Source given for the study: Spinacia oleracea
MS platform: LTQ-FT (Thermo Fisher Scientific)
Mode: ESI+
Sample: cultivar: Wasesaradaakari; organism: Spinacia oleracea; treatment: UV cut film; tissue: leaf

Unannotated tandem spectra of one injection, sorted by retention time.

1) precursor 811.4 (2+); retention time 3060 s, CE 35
308.3:5 538.1:2 665.8:14 666.5:12 671.5:3 680.0:63 680.9:13 722.3:9 723.1:12 727.6:4 728.4:4 736.6:100 737.4:16 787.8:6 788.4:9 789.1:4 792.7:3 793.6:9 994.4:3 995.4:4 1065.4:10 1066.4:7 1164.5:18 1165.5:13 1166.6:6 1221.4:11 1222.5:8 1223.6:3

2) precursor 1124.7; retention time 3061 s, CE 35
863.4:2 864.5:3 949.6:2 994.7:5 995.5:9 1037.5:3 1038.6:7 1065.5:46 1066.5:100 1067.6:7 1096.6:4 1105.6:12 1106.6:23 1107.7:2

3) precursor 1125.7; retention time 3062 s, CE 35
864.4:3 865.4:3 995.6:7 996.6:8 1038.6:4 1039.6:5 1065.4:4 1066.6:72 1067.5:100 1068.5:5 1096.6:2 1097.5:4 1106.5:18 1107.6:28

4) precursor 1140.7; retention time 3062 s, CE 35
1010.5:3 1011.5:5 1053.5:3 1054.5:4 1081.5:59 1082.5:100 1083.5:4 1112.6:2 1121.6:19 1122.6:39

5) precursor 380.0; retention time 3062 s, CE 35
310.0:8 311.0:29 312.0:100

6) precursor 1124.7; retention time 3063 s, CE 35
864.5:3 949.5:2 994.6:4 995.6:8 1038.6:6 1065.7:42 1066.6:100 1067.6:6 1096.6:3 1105.6:8 1106.5:26

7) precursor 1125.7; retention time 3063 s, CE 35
864.5:3 899.5:2 949.6:2 995.6:8 996.6:5 1038.6:5 1039.6:4 1066.6:100 1067.6:65 1096.5:3 1097.6:2 1106.6:21 1107.6:18

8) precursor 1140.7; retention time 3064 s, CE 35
1010.5:3 1011.5:4 1053.6:3 1054.6:4 1081.5:63 1082.5:100 1083.6:5 1112.6:2 1121.6:24 1122.5:38 1123.6:3

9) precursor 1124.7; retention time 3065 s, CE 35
863.4:3 864.4:4 949.5:2 994.5:7 995.6:7 1037.5:4 1038.5:7 1065.6:68 1066.6:100 1067.5:7 1095.7:3 1096.7:4 1105.6:15 1106.6:27

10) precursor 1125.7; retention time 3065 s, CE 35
864.4:3 865.4:3 995.5:3 996.6:8 1038.5:3 1039.5:6 1063.7:3 1065.6:4 1066.7:47 1067.6:100 1068.7:4 1097.5:4 1106.7:10 1107.6:29

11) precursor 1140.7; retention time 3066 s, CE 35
1010.5:3 1011.5:5 1054.6:4 1081.5:44 1082.5:100 1083.5:7 1112.6:3 1121.6:18 1122.5:35 1123.6:3

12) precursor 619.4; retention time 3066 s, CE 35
181.2:18 221.2:18 222.1:13 251.4:12 279.3:17 297.3:13 299.3:11 300.5:12 309.4:100 310.5:29 311.5:17 337.4:12 353.3:14 365.3:25 378.0:18 379.4:13 407.2:76 526.5:42 527.5:12 544.4:17 548.6:12 559.1:17 564.1:23 583.2:24 587.3:25 590.5:18 600.4:54 601.4:87

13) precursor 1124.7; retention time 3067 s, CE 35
864.4:3 899.6:2 949.6:2 994.6:2 995.6:8 1038.6:7 1062.6:2 1065.8:19 1066.6:100 1067.6:9 1096.6:4 1106.0:6 1106.7:23

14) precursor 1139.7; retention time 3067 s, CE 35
914.4:2 1010.4:5 1053.5:5 1081.5:100 1082.6:8 1111.6:2 1121.5:38 1122.5:3

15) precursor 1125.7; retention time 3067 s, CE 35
864.5:3 865.5:3 995.6:5 996.6:8 1038.7:3 1039.5:6 1066.0:9 1066.7:54 1067.6:100 1068.5:6 1097.6:4 1106.6:11 1107.6:30

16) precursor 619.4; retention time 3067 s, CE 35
221.2:11 227.3:13 291.2:22 309.4:100 310.4:33 312.1:16 318.5:10 337.4:10 347.1:35 352.3:33 353.3:13 379.4:10 391.2:19 393.4:16 407.2:29 432.3:13 433.2:9 521.5:13 526.4:35 527.5:24 545.3:11 547.6:9 561.4:10 582.6:11 583.3:23 587.2:19 600.4:50 601.3:75

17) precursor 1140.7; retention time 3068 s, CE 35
880.5:2 1010.4:2 1011.5:6 1054.5:5 1081.0:2 1081.6:40 1082.5:100 1083.5:7 1112.5:2 1121.7:17 1122.6:39 1123.6:3

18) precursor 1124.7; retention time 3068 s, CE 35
863.4:3 864.5:3 899.6:2 949.5:2 994.5:6 995.5:8 1037.6:2 1038.6:6 1065.6:46 1066.5:100 1067.6:7 1096.6:3 1105.5:12 1106.6:27

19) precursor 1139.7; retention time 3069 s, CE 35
1010.5:3 1053.5:5 1081.5:100 1082.6:9 1121.5:38 1122.5:5

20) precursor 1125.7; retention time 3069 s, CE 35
864.5:3 865.4:3 995.6:8 996.6:8 1038.5:4 1039.5:6 1066.5:89 1067.6:100 1068.6:5 1096.6:4 1097.5:3 1106.6:21 1107.6:25

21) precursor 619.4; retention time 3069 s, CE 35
198.2:11 209.2:10 221.2:10 222.3:17 235.4:10 261.3:13 284.6:10 309.4:100 310.3:26 311.2:19 316.4:12 339.3:10 352.3:38 388.6:13 389.4:12 391.2:11 392.2:11 407.0:16 421.2:16 432.3:21 525.4:9 526.4:42 527.1:35 561.3:13 583.4:16 587.1:17 600.4:66 601.3:51

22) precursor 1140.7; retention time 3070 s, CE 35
1010.4:3 1011.5:5 1053.6:2 1054.5:5 1081.6:67 1082.5:100 1083.5:5 1112.7:2 1121.6:18 1122.5:46 1123.6:2

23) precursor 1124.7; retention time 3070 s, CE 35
863.4:3 864.4:5 898.6:2 994.5:7 995.5:8 1037.6:4 1038.7:7 1062.6:2 1065.5:75 1066.5:100 1067.6:6 1096.5:4 1105.5:16 1106.5:28

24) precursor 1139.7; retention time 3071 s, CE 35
914.4:2 1010.5:5 1053.6:4 1081.5:100 1082.5:9 1111.4:2 1121.5:38 1122.5:4

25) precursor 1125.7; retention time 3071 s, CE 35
864.5:3 865.5:2 900.5:2 949.4:2 995.6:5 996.5:8 1038.5:3 1039.5:5 1063.6:2 1066.5:53 1067.5:100 1068.6:5 1097.6:3 1106.6:12 1107.6:28

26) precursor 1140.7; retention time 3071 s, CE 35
914.4:2 1010.5:4 1011.5:5 1053.5:3 1054.5:5 1081.5:76 1082.5:100 1083.6:5 1111.6:2 1121.5:26 1122.6:37 1123.5:2

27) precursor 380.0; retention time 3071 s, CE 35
310.0:8 311.2:44 312.0:100

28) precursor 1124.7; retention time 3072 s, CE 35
863.4:3 864.5:3 949.5:3 994.6:8 995.6:8 1037.6:5 1038.6:5 1062.6:2 1065.5:74 1066.6:100 1067.6:6 1095.6:3 1096.6:3 1105.6:16 1106.6:28

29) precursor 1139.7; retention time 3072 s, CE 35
1010.5:5 1053.6:4 1081.5:100 1082.6:10 1121.5:39 1122.6:4

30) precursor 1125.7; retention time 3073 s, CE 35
864.5:3 865.4:3 950.7:2 995.6:6 996.5:9 1038.4:4 1039.5:7 1065.7:5 1066.6:62 1067.5:100 1068.5:7 1096.6:2 1097.6:4 1106.6:12 1107.6:28
